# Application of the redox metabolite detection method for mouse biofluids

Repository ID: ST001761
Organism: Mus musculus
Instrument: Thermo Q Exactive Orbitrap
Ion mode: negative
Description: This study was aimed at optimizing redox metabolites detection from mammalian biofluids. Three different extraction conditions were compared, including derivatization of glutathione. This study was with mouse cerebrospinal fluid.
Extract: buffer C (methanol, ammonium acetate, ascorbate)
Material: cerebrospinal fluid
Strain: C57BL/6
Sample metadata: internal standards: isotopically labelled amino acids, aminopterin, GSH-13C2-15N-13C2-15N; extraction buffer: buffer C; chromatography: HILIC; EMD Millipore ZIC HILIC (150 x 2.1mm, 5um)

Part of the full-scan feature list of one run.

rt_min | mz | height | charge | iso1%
19.64 | 895.373 | 1.6e5 | - | -
19.64 | 652.791 | 1.6e5 | 1 | 10
19.64 | 944.027 | 1.3e5 | - | -
19.64 | 253.927 | 1.1e5 | - | -
19.64 | 101.989 | 8.1e4 | - | -
19.64 | 228.920 | 7.5e4 | - | -
19.64 | 96.977 | 6.3e4 | - | -
19.64 | 162.953 | 5.8e4 | - | -
19.64 | 790.076 | 5.4e4 | - | -
19.64 | 896.041 | 4.6e4 | - | -
19.64 | 944.361 | 3.9e4 | - | -
19.64 | 168.973 | 3.4e4 | - | -
19.64 | 294.886 | 3.3e4 | - | -
19.64 | 356.904 | 2.9e4 | - | -
19.64 | 112.999 | 2.8e4 | - | -
19.64 | 299.044 | 2.7e4 | - | -
19.64 | 940.693 | 2.7e4 | - | -
19.64 | 163.076 | 2.5e4 | - | -
19.64 | 505.834 | 2.1e4 | - | -
19.66 | 293.920 | 8.2e4 | - | -
19.67 | 348.388 | 1.6e5 | - | -
19.67 | 401.370 | 1.6e5 | - | -
19.67 | 246.942 | 1.3e5 | - | -
19.67 | 864.723 | 1.0e5 | - | -
19.67 | 266.929 | 1.0e5 | - | -
19.67 | 190.944 | 9.4e4 | - | -
19.67 | 526.828 | 8.4e4 | - | -
19.67 | 970.688 | 7.7e4 | - | -
19.67 | 202.953 | 7.7e4 | - | -
19.67 | 480.853 | 7.6e4 | - | -
19.67 | 102.990 | 7.5e4 | - | -
19.67 | 845.229 | 6.6e4 | - | -
19.67 | 145.984 | 6.1e4 | - | -
19.67 | 270.942 | 5.2e4 | - | -
19.67 | 296.919 | 4.6e4 | - | -
19.67 | 768.086 | 4.2e4 | - | -
19.67 | 826.734 | 3.8e4 | - | -
19.67 | 91.639 | 3.3e4 | - | -
19.67 | 389.877 | 3.3e4 | - | -
19.67 | 227.948 | 3.2e4 | - | -
19.67 | 362.891 | 2.9e4 | - | -
19.67 | 183.984 | 2.8e4 | - | -
19.67 | 648.120 | 2.5e4 | - | -
19.67 | 81.991 | 2.5e4 | - | -
19.67 | 523.820 | 2.2e4 | - | -
19.69 | 613.301 | 8.0e4 | - | -
19.69 | 335.398 | 2.2e4 | - | -
19.69 | 950.692 | 1.7e5 | - | -
19.69 | 129.019 | 1.5e5 | - | -
19.69 | 453.850 | 1.5e5 | - | -
19.69 | 739.262 | 8.4e4 | - | -
19.69 | 200.957 | 8.0e4 | - | -
19.69 | 825.063 | 6.4e4 | 3 | 96
19.69 | 82.975 | 5.8e4 | - | -
19.69 | 122.972 | 5.6e4 | - | -
19.69 | 188.948 | 5.6e4 | - | -
19.69 | 228.922 | 5.4e4 | - | -
19.69 | 188.932 | 4.6e4 | - | -
19.69 | 162.954 | 4.6e4 | - | -
19.69 | 400.896 | 3.4e4 | - | -
19.69 | 754.756 | 3.3e4 | - | -
19.69 | 438.866 | 3.1e4 | - | -
19.69 | 228.947 | 2.5e4 | - | -
19.69 | 206.960 | 2.5e4 | - | -
19.69 | 556.807 | 2.4e4 | - | -
19.71 | 296.908 | 7.0e4 | - | -
19.72 | 394.965 | 1.6e5 | - | -
19.72 | 277.925 | 1.1e5 | - | -
19.72 | 951.193 | 5.4e4 | - | -
19.72 | 359.892 | 5.2e4 | - | -
19.72 | 143.035 | 3.5e4 | - | -
19.72 | 265.148 | 2.3e4 | - | -
19.74 | 343.897 | 6.0e4 | - | -
19.74 | 237.932 | 6.9e4 | - | -
19.74 | 93.019 | 4.2e4 | - | -
19.74 | 167.961 | 3.5e4 | - | -
19.74 | 232.925 | 3.2e4 | - | -
19.74 | 966.684 | 3.0e4 | - | -
19.74 | 92.025 | 2.7e4 | - | -
19.74 | 692.785 | 2.4e4 | - | -
19.74 | 419.867 | 2.4e4 | - | -
19.74 | 223.134 | 2.2e4 | - | -
19.74 | 154.087 | 2.1e4 | - | -
19.77 | 732.095 | 1.2e5 | - | -
19.77 | 99.009 | 1.2e5 | - | -
19.77 | 719.266 | 8.1e4 | - | -
19.77 | 860.386 | 7.3e4 | - | -
19.77 | 931.027 | 5.8e4 | - | -
19.77 | 909.037 | 5.7e4 | - | -
19.77 | 162.968 | 5.7e4 | - | -
19.77 | 188.950 | 4.7e4 | - | -
19.77 | 140.984 | 3.3e4 | - | -
19.77 | 234.158 | 2.7e4 | - | -
19.77 | 465.856 | 2.7e4 | - | -
19.77 | 454.352 | 2.2e4 | - | -
19.77 | 135.056 | 2.1e4 | - | -
19.77 | 408.856 | 2.1e4 | - | -
19.79 | 129.092 | 1.6e5 | - | -
19.79 | 100.982 | 4.7e4 | - | -
19.79 | 984.178 | 4.2e4 | - | -
19.79 | 683.777 | 3.7e4 | 3 | 84
19.79 | 803.738 | 3.2e4 | - | -
19.79 | 940.694 | 2.5e4 | - | -
19.79 | 167.038 | 2.5e4 | - | -
19.79 | 979.682 | 2.1e4 | - | -
19.82 | 983.677 | 1.4e5 | - | -
19.82 | 758.759 | 9.9e4 | - | -
19.82 | 228.941 | 4.2e4 | - | -
19.82 | 155.071 | 2.8e4 | - | -
19.82 | 79.865 | 2.3e4 | - | -
19.82 | 191.020 | 2.1e4 | - | -
19.82 | 346.915 | 2.0e4 | - | -
19.85 | 895.707 | 6.8e4 | - | -
19.85 | 838.396 | 5.0e4 | - | -
19.85 | 333.899 | 3.4e4 | - | -
19.85 | 909.371 | 3.0e4 | - | -
19.85 | 221.182 | 2.4e4 | - | -
19.85 | 697.108 | 2.0e4 | - | -
19.87 | 874.050 | 4.0e4 | - | -
19.87 | 966.351 | 3.2e4 | - | -
19.87 | 150.002 | 2.9e4 | - | -
19.87 | 131.071 | 2.2e4 | - | -
19.87 | 86.025 | 2.2e4 | - | -
19.87 | 648.119 | 2.0e4 | - | -
19.90 | 93.019 | 4.5e4 | - | -
19.92 | 788.739 | 3.9e4 | - | -
19.92 | 732.428 | 3.5e4 | - | -
19.92 | 894.705 | 3.5e4 | - | -
19.92 | 240.950 | 3.3e4 | - | -
19.92 | 111.020 | 3.2e4 | - | -
19.92 | 183.103 | 2.8e4 | - | -
19.92 | 384.876 | 2.5e4 | - | -
19.92 | 133.066 | 2.4e4 | - | -
19.92 | 114.020 | 2.3e4 | - | -
19.92 | 143.035 | 2.1e4 | - | -
19.95 | 505.834 | 3.0e4 | - | -
19.95 | 134.047 | 2.9e4 | - | -
19.95 | 470.838 | 2.6e4 | - | -
19.95 | 125.061 | 2.2e4 | - | -
19.95 | 145.087 | 1.9e4 | - | -
19.97 | 306.985 | 2.6e4 | - | -
19.97 | 112.999 | 2.4e4 | - | -
19.97 | 127.999 | 2.0e4 | - | -
20.00 | 843.387 | 3.0e4 | - | -
20.00 | 800.731 | 2.9e4 | - | -
20.00 | 651.794 | 2.5e4 | - | -
20.00 | 515.831 | 2.2e4 | - | -
20.00 | 199.134 | 2.1e4 | - | -
20.02 | 364.874 | 8.7e4 | - | -
20.02 | 682.771 | 3.5e4 | - | -
20.02 | 865.376 | 3.1e4 | - | -
20.02 | 958.677 | 3.0e4 | - | -
20.02 | 629.786 | 3.0e4 | - | -
20.02 | 768.739 | 2.8e4 | - | -
20.02 | 167.038 | 2.5e4 | - | -
20.02 | 409.867 | 2.2e4 | - | -
20.02 | 671.790 | 2.0e4 | - | -
20.02 | 163.077 | 2.0e4 | - | -
20.02 | 927.685 | 1.9e4 | - | -
20.04 | 500.815 | 2.3e4 | - | -
20.05 | 673.769 | 6.4e4 | 1 | 30
20.05 | 746.747 | 6.2e4 | - | -
20.05 | 726.752 | 5.6e4 | - | -
20.05 | 417.856 | 5.2e4 | - | -
20.05 | 799.731 | 5.1e4 | - | -
20.05 | 832.715 | 5.0e4 | - | -
20.05 | 852.717 | 4.5e4 | - | -
20.05 | 567.802 | 4.4e4 | - | -
20.05 | 576.803 | 3.3e4 | - | -
20.05 | 609.790 | 3.2e4 | - | -
20.05 | 587.798 | 2.9e4 | - | -
20.05 | 938.679 | 2.9e4 | - | -
20.05 | 735.752 | 2.8e4 | - | -
20.07 | 693.765 | 6.3e4 | 1 | 45
20.07 | 662.772 | 2.4e4 | - | -
20.07 | 408.855 | 1.4e5 | 1 | 18
20.07 | 355.873 | 1.3e5 | - | -
20.07 | 344.877 | 6.4e4 | - | -
20.07 | 640.782 | 5.8e4 | - | -
20.07 | 779.734 | 5.2e4 | - | -
20.07 | 905.695 | 4.8e4 | - | -
20.07 | 523.820 | 3.5e4 | - | -
20.07 | 556.807 | 3.2e4 | - | -
20.07 | 492.845 | 2.2e4 | - | -
20.09 | 503.823 | 2.2e4 | - | -
20.10 | 840.705 | 9.1e4 | - | -
20.10 | 620.786 | 6.3e4 | - | -
20.10 | 946.669 | 5.2e4 | - | -
20.10 | 397.860 | 5.0e4 | - | -
20.10 | 291.895 | 4.8e4 | - | -
20.10 | 648.768 | 3.6e4 | - | -
20.10 | 681.756 | 3.5e4 | - | -
20.10 | 885.700 | 3.3e4 | - | -
20.10 | 336.889 | 2.8e4 | - | -
20.10 | 531.806 | 2.4e4 | - | -
20.10 | 564.795 | 2.3e4 | - | -
20.12 | 311.891 | 4.0e4 | - | -
20.12 | 461.837 | 2.3e4 | - | -
20.12 | 403.875 | 2.1e4 | - | -
20.12 | 522.806 | 1.0e5 | - | -
